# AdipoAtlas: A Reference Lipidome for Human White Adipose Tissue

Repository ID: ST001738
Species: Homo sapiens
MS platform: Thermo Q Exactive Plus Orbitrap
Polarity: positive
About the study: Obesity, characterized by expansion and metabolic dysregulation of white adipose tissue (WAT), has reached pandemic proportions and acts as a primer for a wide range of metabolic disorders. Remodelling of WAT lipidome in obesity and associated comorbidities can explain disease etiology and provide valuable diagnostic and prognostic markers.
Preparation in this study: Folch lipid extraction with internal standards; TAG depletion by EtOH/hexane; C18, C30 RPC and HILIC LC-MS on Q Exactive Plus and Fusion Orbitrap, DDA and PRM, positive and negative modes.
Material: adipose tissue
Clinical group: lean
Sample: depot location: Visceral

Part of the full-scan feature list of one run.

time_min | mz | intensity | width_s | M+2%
5.23 | 165.077 | 1.7e6 | 4 | -
5.23 | 175.098 | 8.0e5 | 9 | -
5.23 | 223.064 | 6.0e5 | 6 | -
5.25 | 423.777 | 2.1e6 | 5 | -
5.25 | 202.994 | 1.2e6 | 3 | -
5.25 | 697.454 | 1.0e6 | 5 | -
5.25 | 675.942 | 7.4e5 | 5 | -
5.25 | 333.214 | 5.3e5 | 5 | -
5.25 | 361.245 | 4.9e5 | 5 | -
5.27 | 158.973 | 2.8e6 | 5 | -
5.27 | 211.013 | 2.3e6 | 5 | -
5.27 | 201.072 | 1.7e6 | 3 | -
5.27 | 176.023 | 1.5e6 | 3 | -
5.27 | 217.050 | 1.0e6 | 3 | -
5.27 | 180.979 | 8.0e5 | 5 | -
5.27 | 162.969 | 4.9e5 | 3 | -
5.28 | 183.062 | 3.7e6 | 5 | 15
5.29 | 675.441 | 1.1e6 | 5 | -
5.29 | 151.098 | 3.1e6 | 5 | -
5.29 | 167.093 | 9.7e5 | 5 | -
5.29 | 177.114 | 7.8e5 | 4 | -
5.30 | 719.467 | 3.1e6 | 5 | -
5.30 | 321.290 | 1.6e6 | 3 | -
5.30 | 755.495 | 1.2e6 | 5 | -
5.30 | 222.055 | 1.0e6 | 4 | -
5.30 | 742.483 | 9.3e5 | 5 | -
5.30 | 733.482 | 8.8e5 | 5 | -
5.30 | 581.301 | 8.4e5 | 5 | -
5.30 | 203.996 | 6.5e5 | 5 | -
5.30 | 470.242 | 6.0e5 | 2 | -
5.30 | 425.753 | 5.9e5 | 5 | -
5.30 | 298.150 | 5.9e5 | 5 | -
5.30 | 828.517 | 5.5e5 | 5 | -
5.34 | 499.287 | 8.4e5 | 8 | -
5.34 | 321.290 | 5.7e5 | 2 | -
5.35 | 151.098 | 3.2e6 | 4 | -
5.36 | 159.970 | 3.7e6 | 7 | -
5.36 | 201.072 | 1.5e6 | 7 | -
5.36 | 217.050 | 1.1e6 | 3 | -
5.36 | 177.981 | 9.7e5 | 4 | -
5.36 | 176.983 | 8.9e5 | 3 | -
5.36 | 162.969 | 5.3e5 | 4 | -
5.37 | 186.996 | 2.0e6 | 4 | -
5.37 | 176.023 | 1.5e6 | 4 | -
5.37 | 164.921 | 8.6e5 | 4 | -
5.37 | 193.986 | 6.1e5 | 7 | -
5.37 | 203.996 | 5.1e5 | 6 | -
5.38 | 222.055 | 1.2e6 | 2 | -
5.38 | 268.999 | 1.2e6 | 6 | -
5.38 | 202.975 | 6.7e5 | 4 | -
5.38 | 284.973 | 5.8e5 | 4 | -
5.38 | 470.242 | 5.3e5 | 2 | -
5.39 | 175.098 | 9.1e5 | 8 | -
5.41 | 151.098 | 3.6e6 | 7 | -
5.41 | 153.114 | 3.5e6 | 12 | -
5.42 | 183.062 | 3.2e6 | 7 | 16
5.42 | 719.467 | 2.9e6 | 3 | -
5.42 | 741.480 | 2.7e6 | 3 | -
5.42 | 452.278 | 1.6e6 | 4 | -
5.42 | 202.994 | 1.2e6 | 3 | -
5.42 | 763.493 | 1.1e6 | 3 | -
5.42 | 222.005 | 1.0e6 | 3 | -
5.42 | 755.496 | 9.9e5 | 3 | -
5.42 | 430.265 | 9.6e5 | 7 | -
5.42 | 222.055 | 9.3e5 | 3 | -
5.42 | 697.454 | 8.8e5 | 3 | -
5.42 | 628.427 | 8.7e5 | 7 | -
5.42 | 427.390 | 7.7e5 | 2 | -
5.42 | 777.509 | 7.4e5 | 2 | -
5.42 | 421.260 | 7.1e5 | 4 | -
5.42 | 297.991 | 6.7e5 | 3 | -
5.42 | 170.129 | 6.0e5 | 7 | -
5.42 | 166.052 | 5.8e5 | 6 | -
5.42 | 233.151 | 5.2e5 | 9 | -
5.42 | 184.145 | 5.0e5 | 7 | -
5.42 | 235.013 | 5.0e5 | 3 | -
5.42 | 467.764 | 4.9e5 | 7 | -
5.47 | 222.005 | 6.9e5 | 3 | -
5.49 | 161.082 | 1.9e6 | 6 | -
5.49 | 165.077 | 1.7e6 | 6 | -
5.49 | 179.093 | 1.3e6 | 8 | -
5.49 | 152.082 | 9.3e5 | 9 | -
5.49 | 175.098 | 9.2e5 | 5 | -
5.49 | 156.077 | 8.0e5 | 9 | -
5.49 | 202.109 | 7.1e5 | 9 | -
5.49 | 223.064 | 6.2e5 | 3 | -
5.49 | 166.098 | 5.7e5 | 16 | -
5.49 | 177.077 | 5.4e5 | 9 | -
5.49 | 214.085 | 4.9e5 | 9 | -
5.50 | 216.086 | 2.6e6 | 8 | -
5.55 | 178.134 | 2.1e6 | 4 | 4
5.55 | 267.171 | 1.9e6 | 5 | -
5.55 | 719.467 | 1.3e6 | 5 | -
5.55 | 167.093 | 1.3e6 | 17 | -
5.55 | 452.278 | 1.2e6 | 6 | -
5.55 | 742.483 | 1.1e6 | 5 | -
5.55 | 466.330 | 1.0e6 | 5 | -
5.55 | 155.129 | 1.0e6 | 8 | -
5.55 | 179.129 | 9.5e5 | 8 | 11
5.55 | 464.314 | 8.1e5 | 5 | -
5.55 | 222.055 | 7.4e5 | 3 | -
5.55 | 197.001 | 7.1e5 | 4 | -
5.55 | 233.151 | 6.1e5 | 7 | -
5.55 | 155.974 | 5.1e5 | 4 | -
5.56 | 211.013 | 2.1e6 | 11 | -
5.56 | 222.005 | 6.9e5 | 5 | -
5.57 | 219.136 | 7.2e5 | 6 | 17
5.57 | 208.156 | 5.4e5 | 7 | -
5.58 | 158.027 | 3.2e6 | 3 | -
5.58 | 154.098 | 1.0e6 | 21 | -
5.58 | 399.359 | 7.5e5 | 5 | -
5.58 | 231.136 | 6.7e5 | 7 | -
5.60 | 175.985 | 2.0e6 | 11 | -
5.60 | 176.023 | 1.4e6 | 10 | -
5.60 | 217.050 | 9.4e5 | 9 | -
5.60 | 176.983 | 7.6e5 | 11 | -
5.61 | 158.973 | 2.4e6 | 9 | -
5.61 | 231.116 | 1.9e6 | 9 | -
5.61 | 201.072 | 1.4e6 | 7 | -
5.61 | 202.994 | 1.0e6 | 11 | -
5.61 | 177.981 | 7.9e5 | 10 | -
5.64 | 167.093 | 1.1e6 | 6 | -
5.65 | 151.098 | 3.3e6 | 3 | -
5.65 | 438.298 | 1.9e6 | 4 | -
5.65 | 158.154 | 1.4e6 | 10 | -
5.65 | 201.072 | 1.2e6 | 2 | -
5.66 | 741.480 | 2.8e6 | 3 | -
5.66 | 298.150 | 1.6e6 | 4 | -
5.66 | 719.467 | 1.1e6 | 2 | -
5.66 | 755.496 | 9.6e5 | 3 | -
5.66 | 764.496 | 8.0e5 | 3 | -
5.66 | 222.055 | 7.8e5 | 2 | -
5.66 | 746.436 | 6.2e5 | 9 | -
5.66 | 487.801 | 6.2e5 | 3 | -
5.68 | 445.289 | 2.1e6 | 2 | -
5.68 | 763.995 | 1.5e6 | 4 | -
5.68 | 303.105 | 1.3e6 | 4 | -
5.68 | 421.260 | 9.2e5 | 4 | -
5.68 | 487.353 | 7.1e5 | 4 | -
5.68 | 297.991 | 5.7e5 | 2 | -
5.68 | 480.309 | 5.0e5 | 2 | -
5.68 | 185.059 | 4.9e5 | 11 | -
5.69 | 768.449 | 5.6e5 | 7 | -
5.70 | 161.082 | 1.4e6 | 12 | -
5.73 | 186.996 | 1.8e6 | 5 | -
5.73 | 268.999 | 1.5e6 | 6 | -
5.73 | 164.921 | 1.2e6 | 5 | -
5.73 | 202.975 | 9.7e5 | 5 | -
5.73 | 445.790 | 9.1e5 | 3 | -
5.73 | 222.005 | 8.4e5 | 5 | -
5.73 | 297.991 | 5.3e5 | 3 | -
5.74 | 741.982 | 2.2e6 | 3 | -
5.74 | 371.327 | 2.1e6 | 3 | -
5.74 | 763.493 | 2.1e6 | 3 | -
5.74 | 697.454 | 1.2e6 | 3 | -
5.74 | 194.054 | 1.1e6 | 3 | -
5.74 | 196.052 | 1.1e6 | 3 | -
5.74 | 777.508 | 1.0e6 | 3 | -
5.74 | 742.483 | 9.6e5 | 3 | -
5.74 | 719.467 | 9.4e5 | 3 | -
5.74 | 222.055 | 8.9e5 | 5 | -
5.74 | 755.496 | 6.7e5 | 3 | -
5.74 | 184.145 | 5.3e5 | 3 | -
5.74 | 235.013 | 4.9e5 | 3 | -
5.78 | 487.299 | 2.1e6 | 4 | -
5.78 | 222.055 | 9.6e5 | 2 | -
5.78 | 166.052 | 6.2e5 | 10 | -
5.78 | 170.129 | 5.5e5 | 17 | -
5.78 | 218.949 | 4.8e5 | 4 | -
5.79 | 150.105 | 3.6e6 | 5 | 93
5.79 | 741.480 | 2.7e6 | 4 | -
5.79 | 167.093 | 1.3e6 | 7 | -
5.79 | 764.496 | 1.0e6 | 11 | -
5.79 | 151.108 | 7.6e5 | 4 | -
5.79 | 202.970 | 6.1e5 | 4 | -
5.79 | 193.109 | 5.1e5 | 18 | -
5.79 | 150.103 | 4.8e5 | 4 | -
5.80 | 151.098 | 3.2e6 | 2 | -
5.80 | 158.973 | 2.1e6 | 7 | -
5.80 | 502.293 | 1.9e6 | 5 | -
5.80 | 452.278 | 1.3e6 | 11 | -
5.80 | 175.098 | 9.4e5 | 9 | -
5.80 | 193.986 | 6.3e5 | 7 | -
5.80 | 202.000 | 5.0e5 | 19 | -
5.84 | 161.082 | 1.3e6 | 2 | -
5.84 | 155.129 | 1.3e6 | 2 | -
5.86 | 445.288 | 2.7e6 | 7 | -
5.86 | 224.128 | 2.0e6 | 4 | -
5.86 | 672.453 | 9.7e5 | 5 | -
5.86 | 217.050 | 7.8e5 | 15 | -
5.87 | 223.064 | 5.1e5 | 4 | -
5.87 | 161.082 | 1.3e6 | 4 | -
5.87 | 179.093 | 1.2e6 | 27 | -
5.87 | 152.082 | 8.7e5 | 6 | -
5.88 | 165.114 | 2.8e6 | 10 | -
5.88 | 192.125 | 1.8e6 | 10 | -
5.88 | 167.129 | 1.6e6 | 10 | -
5.88 | 167.093 | 1.3e6 | 6 | -
5.88 | 177.114 | 1.1e6 | 6 | -
5.88 | 194.140 | 1.0e6 | 10 | -
5.88 | 176.093 | 9.7e5 | 16 | -
5.88 | 175.098 | 8.5e5 | 4 | -
5.88 | 152.118 | 8.2e5 | 10 | -
5.88 | 206.140 | 7.8e5 | 10 | -
5.88 | 202.109 | 7.2e5 | 5 | -
5.88 | 169.145 | 5.7e5 | 10 | -
5.88 | 206.104 | 5.0e5 | 9 | -
5.89 | 159.970 | 2.8e6 | 18 | -
5.89 | 487.353 | 2.5e6 | 6 | -
5.89 | 474.291 | 1.7e6 | 12 | -
5.89 | 480.309 | 1.0e6 | 6 | -
5.89 | 169.109 | 9.9e5 | 12 | -
5.89 | 482.325 | 9.8e5 | 7 | -
5.89 | 180.125 | 9.4e5 | 10 | -
5.89 | 365.278 | 7.1e5 | 5 | -
5.89 | 183.124 | 6.0e5 | 11 | -
5.89 | 208.120 | 5.2e5 | 15 | -
5.90 | 158.973 | 1.9e6 | 8 | -
5.90 | 201.072 | 1.1e6 | 18 | -
5.90 | 183.088 | 5.4e5 | 10 | -
5.90 | 515.341 | 4.9e5 | 15 | -
5.91 | 763.493 | 2.2e6 | 11 | -
5.91 | 778.010 | 8.7e5 | 5 | -
5.91 | 753.614 | 6.0e5 | 5 | -
5.92 | 164.921 | 1.7e6 | 5 | -
5.93 | 182.103 | 3.4e6 | 6 | -
5.93 | 183.062 | 3.1e6 | 18 | -
5.93 | 211.013 | 2.2e6 | 17 | -
5.93 | 478.293 | 1.5e6 | 8 | -
5.93 | 167.049 | 8.1e5 | 9 | -
5.93 | 203.032 | 7.0e5 | 4 | -
5.93 | 203.996 | 5.9e5 | 5 | -
5.94 | 151.098 | 2.8e6 | 2 | -
5.94 | 785.506 | 1.3e6 | 5 | -
5.99 | 151.098 | 3.5e6 | 3 | -
5.99 | 487.299 | 3.0e6 | 3 | -
5.99 | 529.401 | 2.7e6 | 3 | -
5.99 | 719.467 | 1.5e6 | 3 | -
5.99 | 222.055 | 9.9e5 | 3 | -
5.99 | 741.480 | 9.7e5 | 3 | -
5.99 | 167.093 | 9.5e5 | 4 | -
5.99 | 778.010 | 6.8e5 | 3 | -
5.99 | 496.305 | 5.3e5 | 4 | -
5.99 | 543.313 | 5.1e5 | 3 | -
5.99 | 935.504 | 5.0e5 | 3 | -
5.99 | 961.520 | 4.9e5 | 3 | -
5.99 | 454.293 | 4.8e5 | 4 | -
6.00 | 763.493 | 2.1e6 | 3 | -
6.00 | 785.506 | 1.7e6 | 3 | -
6.00 | 161.082 | 1.1e6 | 3 | -
6.00 | 202.975 | 9.5e5 | 16 | -
6.00 | 799.522 | 7.5e5 | 3 | -
6.00 | 625.327 | 6.9e5 | 4 | -
6.00 | 489.777 | 6.3e5 | 3 | -
6.01 | 222.005 | 2.5e6 | 3 | -
6.01 | 151.098 | 1.9e6 | 2 | -
6.01 | 768.950 | 8.8e5 | 4 | -
6.01 | 765.971 | 8.3e5 | 4 | -
6.01 | 790.462 | 8.2e5 | 10 | -
6.01 | 492.255 | 6.3e5 | 5 | -
6.01 | 787.984 | 5.2e5 | 3 | -
6.02 | 209.040 | 2.5e6 | 3 | -
6.02 | 198.989 | 8.4e5 | 4 | -
6.03 | 280.955 | 1.6e6 | 3 | -
6.03 | 247.004 | 1.5e6 | 3 | -
6.03 | 175.096 | 1.2e6 | 3 | -
6.03 | 362.957 | 1.1e6 | 4 | -
6.03 | 228.984 | 8.0e5 | 3 | -
6.03 | 281.952 | 7.4e5 | 3 | -
6.03 | 157.084 | 6.2e5 | 5 | -
6.03 | 519.962 | 6.1e5 | 2 | -
6.03 | 363.955 | 5.9e5 | 4 | -
6.03 | 245.079 | 5.2e5 | 4 | -
6.03 | 282.950 | 5.2e5 | 3 | -
6.04 | 244.954 | 1.4e6 | 4 | -
6.04 | 329.007 | 1.1e6 | 4 | -
6.04 | 271.973 | 9.7e5 | 4 | -
6.04 | 490.963 | 7.0e5 | 3 | -
6.04 | 411.010 | 6.2e5 | 4 | -
6.04 | 408.960 | 6.0e5 | 5 | -
6.04 | 468.972 | 5.3e5 | 2 | -
6.04 | 577.976 | 5.2e5 | 3 | -
6.04 | 328.927 | 5.1e5 | 2 | -
6.04 | 186.989 | 4.9e5 | 3 | -
6.05 | 426.988 | 3.2e6 | 8 | -
6.05 | 293.010 | 6.6e5 | 4 | -
6.05 | 809.960 | 5.3e5 | 3 | -
6.05 | 444.961 | 5.1e5 | 4 | -
6.06 | 448.979 | 2.4e6 | 2 | -
6.06 | 432.988 | 1.9e6 | 6 | -
6.06 | 768.448 | 1.7e6 | 3 | -
6.06 | 228.022 | 1.3e6 | 8 | -
6.06 | 530.982 | 1.3e6 | 3 | -
6.06 | 677.978 | 1.2e6 | 3 | -
6.06 | 708.490 | 1.1e6 | 3 | -
6.06 | 790.963 | 9.8e5 | 6 | -
6.06 | 369.113 | 8.0e5 | 4 | -
6.06 | 954.500 | 7.9e5 | 5 | -
6.06 | 736.962 | 6.5e5 | 3 | -
6.06 | 435.979 | 6.5e5 | 4 | -
6.06 | 612.985 | 6.3e5 | 4 | -
6.06 | 353.976 | 5.8e5 | 4 | -
6.06 | 818.966 | 5.8e5 | 3 | -
6.06 | 299.183 | 5.6e5 | 5 | -
6.06 | 831.996 | 5.3e5 | 2 | -
6.06 | 583.999 | 5.3e5 | 12 | -
6.06 | 517.983 | 5.0e5 | 5 | -
6.06 | 654.959 | 4.8e5 | 3 | -
6.06 | 350.990 | 2.0e6 | 7 | -
6.06 | 187.001 | 1.1e6 | 5 | -
6.06 | 501.996 | 6.0e5 | 10 | -
6.07 | 186.991 | 3.1e6 | 5 | -
6.07 | 268.988 | 2.2e6 | 7 | -
6.07 | 318.075 | 2.0e6 | 5 | -
6.07 | 269.011 | 1.2e6 | 9 | -
6.07 | 400.078 | 7.3e5 | 12 | -
6.08 | 172.980 | 1.8e6 | 15 | -
6.08 | 1062.030 | 8.0e5 | 6 | -
6.09 | 165.077 | 1.2e6 | 5 | -
6.09 | 161.082 | 1.0e6 | 4 | -
6.09 | 152.082 | 8.3e5 | 5 | -
6.09 | 200.092 | 5.4e5 | 9 | -
6.11 | 1048.530 | 3.4e6 | 4 | -
6.11 | 747.001 | 2.4e6 | 9 | -
6.12 | 1130.032 | 3.7e6 | 4 | -
6.12 | 1007.528 | 3.4e6 | 5 | -
6.12 | 679.516 | 3.4e6 | 3 | -
6.12 | 830.993 | 2.5e6 | 3 | -
6.12 | 789.991 | 2.4e6 | 11 | -
6.12 | 1089.531 | 2.4e6 | 4 | -
6.12 | 590.994 | 2.0e6 | 11 | -
6.12 | 871.995 | 1.9e6 | 6 | -
6.12 | 1130.533 | 1.8e6 | 5 | -
6.12 | 672.997 | 1.7e6 | 9 | -
6.12 | 829.004 | 1.7e6 | 10 | -
6.12 | 1144.033 | 1.4e6 | 4 | -
6.12 | 718.979 | 1.3e6 | 7 | -
6.12 | 959.017 | 1.3e6 | 4 | -
6.12 | 1171.535 | 1.2e6 | 7 | -
6.12 | 994.998 | 1.2e6 | 4 | -
6.12 | 759.981 | 1.1e6 | 8 | -
6.12 | 993.011 | 9.8e5 | 4 | -
6.12 | 554.973 | 9.4e5 | 11 | -
6.12 | 1164.023 | 9.3e5 | 3 | -
6.12 | 795.011 | 9.2e5 | 9 | -
6.12 | 953.998 | 9.1e5 | 6 | -
6.12 | 597.513 | 8.3e5 | 5 | -
6.12 | 837.002 | 7.2e5 | 7 | -
6.12 | 678.479 | 6.3e5 | 7 | -
6.12 | 1075.014 | 6.1e5 | 9 | -
6.12 | 1159.007 | 6.1e5 | 8 | -
6.12 | 447.021 | 5.2e5 | 7 | -
6.12 | 417.981 | 4.9e5 | 6 | -
6.12 | 508.991 | 2.6e6 | 11 | -
6.12 | 638.514 | 1.9e6 | 5 | -
6.12 | 277.098 | 1.5e6 | 4 | -
6.12 | 912.996 | 1.5e6 | 3 | -
6.12 | 220.167 | 1.2e6 | 7 | -
6.12 | 626.487 | 1.2e6 | 7 | -
6.12 | 251.983 | 9.9e5 | 3 | -
6.12 | 283.014 | 8.7e5 | 9 | -
6.12 | 250.051 | 7.4e5 | 5 | -
6.12 | 499.984 | 6.0e5 | 9 | -
6.12 | 234.056 | 5.2e5 | 6 | -
6.13 | 664.998 | 3.1e6 | 8 | -
6.13 | 748.990 | 2.9e6 | 3 | -
6.13 | 595.975 | 2.6e6 | 8 | -
6.13 | 707.988 | 2.5e6 | 7 | -
6.13 | 636.976 | 1.8e6 | 9 | -
6.13 | 911.008 | 1.5e6 | 9 | -
6.13 | 754.009 | 1.2e6 | 5 | -
6.13 | 544.484 | 1.2e6 | 6 | -
6.13 | 982.972 | 1.0e6 | 8 | -
6.13 | 529.024 | 8.8e5 | 3 | -
6.13 | 831.495 | 7.7e5 | 10 | -
6.13 | 1118.005 | 7.4e5 | 6 | -
6.13 | 755.000 | 7.2e5 | 12 | -
6.13 | 713.007 | 7.0e5 | 9 | -
6.13 | 841.984 | 6.5e5 | 9 | -
6.13 | 534.638 | 5.8e5 | 10 | -
6.14 | 543.983 | 3.7e6 | 12 | -
6.14 | 666.987 | 3.5e6 | 8 | -
6.14 | 187.000 | 2.8e6 | 9 | -
6.14 | 186.991 | 2.4e6 | 10 | -
6.14 | 900.969 | 1.1e6 | 8 | -
6.14 | 479.247 | 1.0e6 | 3 | -
6.14 | 258.054 | 9.8e5 | 13 | -
6.14 | 1116.364 | 9.6e5 | 4 | -
6.14 | 493.013 | 6.7e5 | 10 | -
6.15 | 340.057 | 9.9e5 | 7 | -
6.16 | 186.986 | 5.6e5 | 9 | -
6.17 | 269.008 | 2.1e6 | 11 | -
6.17 | 581.079 | 6.4e5 | 6 | -
6.18 | 231.084 | 3.1e6 | 7 | -
6.18 | 175.096 | 1.3e6 | 5 | -
6.18 | 677.978 | 1.2e6 | 9 | -
6.18 | 153.114 | 9.5e5 | 3 | -
6.18 | 877.013 | 6.2e5 | 2 | -
6.18 | 663.081 | 5.8e5 | 5 | -
6.18 | 268.979 | 5.6e5 | 4 | -
